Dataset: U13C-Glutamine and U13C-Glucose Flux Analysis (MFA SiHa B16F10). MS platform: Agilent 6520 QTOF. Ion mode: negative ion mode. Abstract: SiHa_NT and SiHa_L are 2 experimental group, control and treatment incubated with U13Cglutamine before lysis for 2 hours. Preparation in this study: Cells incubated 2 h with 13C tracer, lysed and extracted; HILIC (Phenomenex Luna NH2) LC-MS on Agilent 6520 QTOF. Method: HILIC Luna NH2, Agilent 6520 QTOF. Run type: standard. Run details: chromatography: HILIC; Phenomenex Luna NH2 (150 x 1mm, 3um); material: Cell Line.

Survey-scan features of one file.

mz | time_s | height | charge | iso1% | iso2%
228.934 | 717 | 1.2e3 | - | - | -
290.070 | 717 | 1.1e3 | - | - | -
234.078 | 717 | 1.1e3 | - | - | -
265.147 | 717 | 9.7e2 | - | - | -
258.988 | 718 | 1.0e3 | - | - | -
165.038 | 718 | 1.0e3 | - | - | -
249.037 | 719 | 1.7e3 | - | - | -
211.077 | 720 | 1.8e3 | - | - | -
232.067 | 720 | 1.2e3 | - | - | -
353.139 | 720 | 1.1e3 | - | - | -
250.074 | 720 | 1.0e3 | - | - | -
339.040 | 721 | 1.4e3 | - | - | -
220.066 | 721 | 1.3e3 | - | - | -
358.892 | 722 | 1.3e3 | - | - | -
178.977 | 723 | 1.2e3 | - | - | -
358.943 | 723 | 1.0e3 | - | - | -
331.270 | 724 | 1.5e3 | - | - | -
211.074 | 724 | 1.4e3 | - | - | -
318.148 | 724 | 1.2e3 | - | - | -
347.097 | 724 | 9.9e2 | - | - | -
156.953 | 725 | 2.2e3 | - | - | -
254.907 | 725 | 1.6e3 | - | - | -
255.024 | 725 | 1.3e3 | - | - | -
235.185 | 725 | 9.7e2 | - | - | -
432.262 | 727 | 1.1e3 | - | - | -
345.092 | 728 | 1.5e3 | - | - | -
441.135 | 730 | 1.5e3 | - | - | -
234.080 | 730 | 1.3e3 | - | - | -
314.930 | 731 | 1.6e3 | - | - | -
272.103 | 731 | 1.3e3 | - | - | -
331.103 | 732 | 1.1e3 | - | - | -
331.268 | 733 | 1.6e3 | - | - | -
249.037 | 734 | 2.0e3 | - | - | -
255.020 | 734 | 1.2e3 | - | - | -
336.907 | 735 | 2.0e3 | - | - | -
263.013 | 735 | 1.3e3 | - | - | -
181.010 | 736 | 1.8e3 | - | - | -
436.866 | 736 | 1.2e3 | - | - | -
141.126 | 736 | 9.7e2 | - | - | -
340.998 | 737 | 1.2e3 | - | - | -
387.028 | 738 | 1.2e3 | - | - | -
162.967 | 738 | 1.2e3 | - | - | -
297.079 | 738 | 1.1e3 | - | - | -
345.095 | 739 | 1.6e3 | - | - | -
418.911 | 739 | 1.2e3 | - | - | -
177.985 | 739 | 1.2e3 | - | - | -
127.003 | 740 | 2.4e3 | - | - | -
204.972 | 740 | 1.6e3 | - | - | -
277.119 | 740 | 1.2e3 | - | - | -
318.146 | 740 | 1.0e3 | - | - | -
358.890 | 741 | 1.5e3 | - | - | -
328.985 | 742 | 2.2e3 | - | - | -
358.945 | 742 | 2.1e3 | - | - | -
336.963 | 742 | 1.6e3 | - | - | -
280.972 | 744 | 1.4e3 | - | - | -
286.977 | 744 | 1.2e3 | - | - | -
250.077 | 745 | 1.1e3 | - | - | -
292.893 | 746 | 1.7e3 | - | - | -
176.930 | 748 | 1.6e3 | - | - | -
336.958 | 748 | 1.5e3 | - | - | -
352.861 | 748 | 9.8e2 | - | - | -
361.190 | 749 | 1.0e3 | - | - | -
290.066 | 749 | 1.0e3 | - | - | -
339.046 | 750 | 1.4e3 | - | - | -
171.140 | 750 | 1.0e3 | - | - | -
94.983 | 751 | 1.7e3 | - | - | -
272.100 | 751 | 1.1e3 | - | - | -
345.016 | 752 | 1.9e3 | - | - | -
275.105 | 752 | 1.7e3 | - | - | -
410.986 | 752 | 1.1e3 | - | - | -
255.232 | 753 | 1.7e3 | - | - | -
286.974 | 753 | 1.5e3 | - | - | -
340.993 | 753 | 1.1e3 | - | - | -
254.908 | 756 | 1.6e3 | - | - | -
280.972 | 756 | 1.4e3 | - | - | -
427.128 | 756 | 1.2e3 | - | - | -
204.971 | 758 | 1.9e3 | - | - | -
233.046 | 758 | 1.8e3 | - | - | -
143.110 | 758 | 1.1e3 | - | - | -
352.945 | 758 | 9.6e2 | - | - | -
255.024 | 761 | 1.4e3 | - | - | -
277.119 | 761 | 1.1e3 | - | - | -
211.077 | 762 | 1.6e3 | - | - | -
314.873 | 763 | 9.8e2 | - | - | -
289.065 | 765 | 2.4e3 | - | - | -
275.108 | 765 | 1.9e3 | - | - | -
406.158 | 765 | 1.0e3 | - | - | -
270.943 | 766 | 1.3e3 | - | - | -
250.076 | 766 | 1.3e3 | - | - | -
258.984 | 766 | 1.3e3 | - | - | -
162.966 | 767 | 1.3e3 | - | - | -
232.066 | 767 | 1.2e3 | - | - | -
331.106 | 768 | 1.2e3 | - | - | -
288.070 | 768 | 9.6e2 | - | - | -
255.023 | 770 | 1.5e3 | - | - | -
178.983 | 770 | 1.3e3 | - | - | -
400.868 | 770 | 9.7e2 | - | - | -
334.145 | 771 | 1.4e3 | - | - | -
272.103 | 771 | 1.0e3 | - | - | -
195.049 | 772 | 1.6e3 | - | - | -
289.070 | 773 | 2.5e3 | - | - | -
263.012 | 774 | 1.4e3 | - | - | -
220.066 | 774 | 1.1e3 | - | - | -
336.908 | 776 | 1.8e3 | - | - | -
314.932 | 776 | 1.6e3 | - | - | -
228.933 | 777 | 2.4e3 | - | - | -
274.057 | 779 | 1.7e3 | - | - | -
254.911 | 779 | 1.4e3 | - | - | -
277.122 | 779 | 1.3e3 | - | - | -
274.060 | 780 | 1.7e3 | - | - | -
258.985 | 781 | 1.2e3 | - | - | -
249.038 | 782 | 2.0e3 | - | - | -
334.897 | 782 | 1.4e3 | - | - | -
416.270 | 782 | 1.2e3 | - | - | -
291.102 | 783 | 1.7e3 | - | - | -
331.110 | 784 | 1.0e3 | - | - | -
406.162 | 785 | 1.1e3 | - | - | -
292.894 | 786 | 1.4e3 | - | - | -
983.003 | 786 | 1.1e3 | - | - | -
155.948 | 788 | 1.6e3 | - | - | -
358.947 | 788 | 9.5e2 | - | - | -
339.043 | 789 | 9.6e2 | - | - | -
263.011 | 790 | 1.4e3 | - | - | -
272.102 | 790 | 1.1e3 | - | - | -
288.072 | 790 | 1.0e3 | - | - | -
275.109 | 791 | 2.0e3 | - | - | -
353.138 | 791 | 1.1e3 | - | - | -
195.044 | 792 | 1.1e3 | - | - | -
246.984 | 793 | 1.9e3 | - | - | -
353.144 | 794 | 9.9e2 | - | - | -
304.168 | 795 | 1.1e3 | - | - | -
255.235 | 796 | 1.8e3 | - | - | -
290.069 | 797 | 1.0e3 | - | - | -
177.040 | 798 | 2.3e3 | - | - | -
255.028 | 798 | 1.4e3 | - | - | -
250.078 | 799 | 1.4e3 | - | - | -
174.960 | 800 | 2.1e3 | - | - | -
314.931 | 800 | 1.2e3 | - | - | -
254.908 | 802 | 1.4e3 | - | - | -
202.056 | 803 | 1.6e3 | - | - | -
314.028 | 804 | 1.3e3 | - | - | -
261.128 | 804 | 1.2e3 | - | - | -
389.121 | 804 | 9.5e2 | - | - | -
331.268 | 805 | 1.2e3 | - | - | -
146.031 | 806 | 1.9e3 | - | - | -
473.288 | 807 | 1.2e3 | - | - | -
178.984 | 807 | 1.1e3 | - | - | -
277.121 | 807 | 1.0e3 | - | - | -
285.049 | 808 | 1.7e3 | - | - | -
304.173 | 808 | 1.0e3 | - | - | -
177.042 | 810 | 2.2e3 | - | - | -
289.069 | 811 | 2.4e3 | - | - | -
607.381 | 811 | 9.8e2 | 1 | 44 | -
246.982 | 811 | 9.5e2 | - | - | -
98.955 | 812 | 2.2e3 | - | - | -
391.290 | 812 | 1.6e3 | - | - | -
274.055 | 812 | 1.6e3 | - | - | -
216.923 | 812 | 1.2e3 | - | - | -
250.075 | 813 | 1.0e3 | - | - | -
232.066 | 814 | 1.7e3 | - | - | -
254.910 | 815 | 1.3e3 | - | - | -
290.069 | 816 | 1.1e3 | - | - | -
405.163 | 818 | 2.1e3 | - | - | -
232.068 | 818 | 1.4e3 | - | - | -
331.104 | 818 | 1.1e3 | - | - | -
176.930 | 819 | 1.8e3 | - | - | -
361.190 | 819 | 1.2e3 | - | - | -
448.263 | 819 | 9.9e2 | - | - | -
220.068 | 820 | 1.3e3 | - | - | -
314.027 | 820 | 1.1e3 | - | - | -
208.073 | 821 | 2.0e3 | - | - | -
255.025 | 821 | 1.6e3 | - | - | -
276.946 | 822 | 1.0e3 | - | - | -
275.108 | 823 | 2.2e3 | - | - | -
134.975 | 823 | 1.8e3 | - | - | -
195.044 | 823 | 9.8e2 | - | - | -
265.150 | 824 | 1.4e3 | - | - | -
292.893 | 824 | 1.3e3 | - | - | -
441.133 | 824 | 1.0e3 | - | - | -
473.286 | 825 | 1.2e3 | - | - | -
174.063 | 826 | 1.9e3 | - | - | -
263.011 | 826 | 1.6e3 | - | - | -
331.269 | 826 | 1.4e3 | - | - | -
275.107 | 829 | 2.4e3 | - | - | -
391.282 | 829 | 1.2e3 | - | - | -
327.028 | 830 | 1.1e3 | - | - | -
250.077 | 830 | 1.0e3 | - | - | -
253.024 | 831 | 2.5e3 | - | - | -
202.056 | 832 | 1.5e3 | - | - | -
304.066 | 833 | 1.7e3 | - | - | -
432.264 | 833 | 1.7e3 | - | - | -
361.193 | 833 | 1.4e3 | - | - | -
347.094 | 833 | 1.2e3 | - | - | -
177.041 | 834 | 2.3e3 | - | - | -
138.946 | 834 | 1.7e3 | - | - | -
228.936 | 834 | 1.6e3 | - | - | -
285.051 | 835 | 1.7e3 | - | - | -
288.069 | 835 | 1.2e3 | - | - | -
406.159 | 835 | 1.0e3 | - | - | -
274.058 | 836 | 1.9e3 | - | - | -
196.997 | 836 | 1.8e3 | - | - | -
318.151 | 837 | 1.5e3 | - | - | -
233.926 | 837 | 1.0e3 | - | - | -
155.950 | 838 | 1.8e3 | - | - | -
234.927 | 839 | 1.3e3 | - | - | -
327.023 | 839 | 1.2e3 | - | - | -
391.283 | 839 | 1.2e3 | - | - | -
198.963 | 840 | 1.4e3 | - | - | -
489.295 | 840 | 1.0e3 | - | - | -
448.262 | 840 | 9.9e2 | - | - | -
325.026 | 841 | 2.2e3 | - | - | -
304.170 | 841 | 9.5e2 | - | - | -
388.140 | 841 | 9.5e2 | - | - | -
339.037 | 842 | 1.1e3 | - | - | -
331.107 | 842 | 1.0e3 | - | - | -
983.001 | 843 | 1.1e3 | - | - | -
345.093 | 844 | 2.0e3 | - | - | -
291.101 | 844 | 1.1e3 | - | - | -
211.079 | 845 | 1.7e3 | - | - | -
250.074 | 846 | 9.6e2 | - | - | -
750.030 | 847 | 1.3e3 | - | - | -
728.047 | 848 | 2.4e3 | - | - | -
746.059 | 849 | 1.9e3 | - | - | -
289.066 | 849 | 1.5e3 | - | - | -
686.089 | 849 | 1.5e3 | - | - | -
543.061 | 849 | 1.0e3 | - | - | -
272.954 | 850 | 1.0e3 | - | - | -
448.002 | 851 | 1.1e3 | - | - | -
283.264 | 852 | 1.4e3 | - | - | -
643.056 | 852 | 9.5e2 | - | - | -
722.043 | 853 | 1.4e3 | - | - | -
347.096 | 853 | 1.1e3 | - | - | -
210.932 | 853 | 1.1e3 | - | - | -
720.059 | 854 | 1.5e3 | - | - | -
836.065 | 854 | 1.4e3 | - | - | -
982.998 | 854 | 1.1e3 | - | - | -
665.108 | 855 | 1.7e3 | - | - | -
211.076 | 855 | 1.6e3 | - | - | -
954.614 | 855 | 1.5e3 | 2 | 77 | -
426.024 | 855 | 1.4e3 | - | - | -
644.038 | 856 | 1.8e3 | 1 | 33 | -
272.959 | 856 | 1.3e3 | - | - | -
601.080 | 856 | 1.3e3 | 2 | 66 | -
475.303 | 856 | 1.2e3 | - | - | -
1015.639 | 856 | 1.1e3 | 2 | 70 | -
408.012 | 857 | 2.1e3 | - | - | -
448.007 | 857 | 1.1e3 | - | - | -
288.073 | 857 | 9.8e2 | - | - | -
578.011 | 858 | 2.1e3 | - | - | -
546.064 | 858 | 1.3e3 | - | - | -
606.000 | 858 | 1.2e3 | - | - | -
157.125 | 859 | 9.6e2 | - | - | -
177.034 | 861 | 1.8e3 | - | - | -
541.267 | 861 | 1.1e3 | - | - | -
249.040 | 862 | 2.1e3 | - | - | -
264.010 | 862 | 9.9e2 | - | - | -
314.029 | 863 | 1.5e3 | - | - | -
176.923 | 865 | 1.6e3 | - | - | -
475.298 | 865 | 1.0e3 | - | - | -
405.157 | 866 | 1.3e3 | - | - | -
272.884 | 867 | 1.3e3 | - | - | -
254.963 | 870 | 1.3e3 | - | - | -
156.955 | 872 | 1.9e3 | - | - | -
232.070 | 872 | 1.1e3 | - | - | -
377.189 | 872 | 1.0e3 | - | - | -
146.031 | 874 | 1.4e3 | - | - | -
292.895 | 876 | 2.0e3 | - | - | -
706.054 | 877 | 2.1e3 | - | - | -
283.269 | 878 | 1.5e3 | - | - | -
404.232 | 878 | 9.8e2 | - | - | -
405.161 | 879 | 1.5e3 | 1 | 44 | -
304.170 | 879 | 1.1e3 | - | - | -
418.251 | 880 | 1.1e3 | - | - | -
196.906 | 881 | 1.2e3 | - | - | -
285.102 | 882 | 2.1e3 | - | - | -
233.929 | 882 | 1.9e3 | - | - | -
327.024 | 884 | 1.2e3 | - | - | -
291.101 | 885 | 1.1e3 | - | - | -
250.984 | 885 | 1.1e3 | - | - | -
195.909 | 885 | 9.7e2 | - | - | -
416.270 | 887 | 1.6e3 | - | - | -
211.080 | 888 | 1.4e3 | - | - | -
448.267 | 888 | 1.2e3 | - | - | -
285.090 | 889 | 1.9e3 | - | - | -
157.126 | 889 | 1.0e3 | - | - | -
405.160 | 890 | 1.3e3 | - | - | -
263.105 | 891 | 1.2e3 | - | - | -
304.172 | 891 | 1.0e3 | - | - | -
272.887 | 892 | 2.1e3 | - | - | -
607.381 | 892 | 1.2e3 | - | - | -
643.366 | 893 | 1.1e3 | - | - | -
177.039 | 894 | 1.9e3 | - | - | -
489.292 | 894 | 1.2e3 | - | - | -
274.882 | 897 | 1.2e3 | - | - | -
519.328 | 897 | 9.9e2 | - | - | -
254.907 | 898 | 1.0e3 | - | - | -
274.057 | 899 | 1.0e3 | - | - | -
433.279 | 900 | 1.0e3 | - | - | -
291.101 | 902 | 1.2e3 | - | - | -
146.030 | 904 | 1.3e3 | - | - | -
334.146 | 904 | 1.3e3 | - | - | -
294.893 | 904 | 1.1e3 | - | - | -
459.302 | 904 | 1.0e3 | - | - | -
285.050 | 905 | 1.7e3 | - | - | -
345.089 | 906 | 1.1e3 | - | - | -
289.066 | 907 | 1.7e3 | - | - | -
261.129 | 908 | 1.4e3 | - | - | -
352.859 | 908 | 1.0e3 | - | - | -
433.283 | 909 | 1.1e3 | - | - | -
489.299 | 910 | 1.1e3 | - | - | -
233.927 | 911 | 2.2e3 | - | - | -
275.107 | 911 | 2.0e3 | - | - | -
177.035 | 911 | 1.8e3 | - | - | -
289.064 | 911 | 1.6e3 | 1 | 29 | -
274.881 | 911 | 1.1e3 | - | - | -
176.930 | 913 | 1.3e3 | - | - | -
176.924 | 914 | 1.2e3 | - | - | -
274.885 | 914 | 9.8e2 | - | - | -
395.868 | 914 | 9.6e2 | - | - | -
196.910 | 915 | 1.2e3 | - | - | -
146.033 | 915 | 9.7e2 | - | - | -
364.890 | 916 | 1.4e3 | - | - | -
377.192 | 917 | 1.1e3 | - | - | -
209.069 | 917 | 1.0e3 | - | - | -
361.194 | 919 | 1.4e3 | - | - | -
198.959 | 919 | 1.0e3 | - | - | -
438.964 | 919 | 1.0e3 | - | - | -
177.039 | 920 | 1.9e3 | - | - | -
275.109 | 921 | 2.1e3 | - | - | -
157.127 | 921 | 9.7e2 | - | - | -
232.065 | 921 | 9.6e2 | - | - | -
270.939 | 922 | 1.1e3 | - | - | -
263.100 | 923 | 1.3e3 | - | - | -
277.124 | 923 | 1.2e3 | - | - | -
296.082 | 923 | 1.1e3 | - | - | -
449.286 | 924 | 1.2e3 | - | - | -
176.927 | 924 | 1.2e3 | - | - | -
249.037 | 924 | 1.1e3 | - | - | -
146.030 | 924 | 1.1e3 | - | - | -
463.274 | 924 | 1.1e3 | - | - | -
196.999 | 925 | 1.1e3 | - | - | -
294.892 | 925 | 1.1e3 | - | - | -
156.949 | 926 | 2.1e3 | - | - | -
433.285 | 926 | 1.2e3 | - | - | -
643.366 | 926 | 9.8e2 | - | - | -
377.188 | 927 | 1.0e3 | - | - | -
433.288 | 929 | 1.3e3 | - | - | -
404.236 | 929 | 1.2e3 | - | - | -
155.949 | 930 | 2.4e3 | - | - | -
211.080 | 930 | 1.6e3 | - | - | -
285.052 | 931 | 1.8e3 | - | - | -
283.270 | 931 | 1.2e3 | - | - | -
296.086 | 931 | 1.0e3 | - | - | -
519.327 | 931 | 9.8e2 | - | - | -
289.067 | 932 | 1.6e3 | - | - | -
261.130 | 932 | 1.1e3 | - | - | -
235.115 | 933 | 1.1e3 | - | - | -
514.949 | 934 | 2.4e3 | - | - | -
438.969 | 934 | 1.3e3 | - | - | -
270.945 | 934 | 1.2e3 | - | - | -
404.231 | 935 | 1.2e3 | - | - | -
285.099 | 936 | 2.5e3 | - | - | -
289.062 | 936 | 1.5e3 | - | - | -
273.012 | 936 | 1.2e3 | - | - | -
157.125 | 936 | 1.0e3 | - | - | -
607.382 | 937 | 1.2e3 | - | - | -
293.896 | 937 | 1.2e3 | - | - | -
291.103 | 937 | 9.6e2 | - | - | -
196.907 | 938 | 1.3e3 | - | - | -
296.082 | 938 | 9.6e2 | - | - | -
491.298 | 938 | 9.5e2 | - | - | -
434.973 | 941 | 1.2e3 | 1 | 43 | -
444.961 | 941 | 1.0e3 | - | - | -
247.051 | 942 | 2.4e3 | - | - | -
288.916 | 942 | 2.0e3 | - | - | -
357.229 | 942 | 1.4e3 | - | - | -
186.975 | 942 | 1.0e3 | - | - | -
233.926 | 943 | 2.0e3 | - | - | -
437.970 | 943 | 1.6e3 | - | - | -
369.000 | 943 | 1.0e3 | - | - | -
515.950 | 943 | 9.7e2 | - | - | -
315.184 | 944 | 1.6e3 | - | - | -
186.978 | 944 | 1.4e3 | - | - | -
375.184 | 944 | 1.3e3 | - | - | -
170.006 | 944 | 1.1e3 | - | - | -
388.975 | 944 | 1.1e3 | - | - | -
499.180 | 944 | 1.0e3 | - | - | -
351.185 | 945 | 2.1e3 | - | - | -
361.191 | 945 | 1.8e3 | - | - | -
274.884 | 945 | 1.6e3 | - | - | -
330.986 | 945 | 1.5e3 | - | - | -
325.023 | 945 | 1.1e3 | - | - | -
344.216 | 945 | 1.0e3 | - | - | -
234.926 | 946 | 2.2e3 | - | - | -
196.997 | 946 | 1.6e3 | - | - | -
141.015 | 946 | 9.8e2 | - | - | -
417.231 | 947 | 1.7e3 | - | - | -
403.205 | 947 | 1.1e3 | - | - | -
174.061 | 948 | 2.5e3 | - | - | -
338.899 | 948 | 2.4e3 | - | - | -
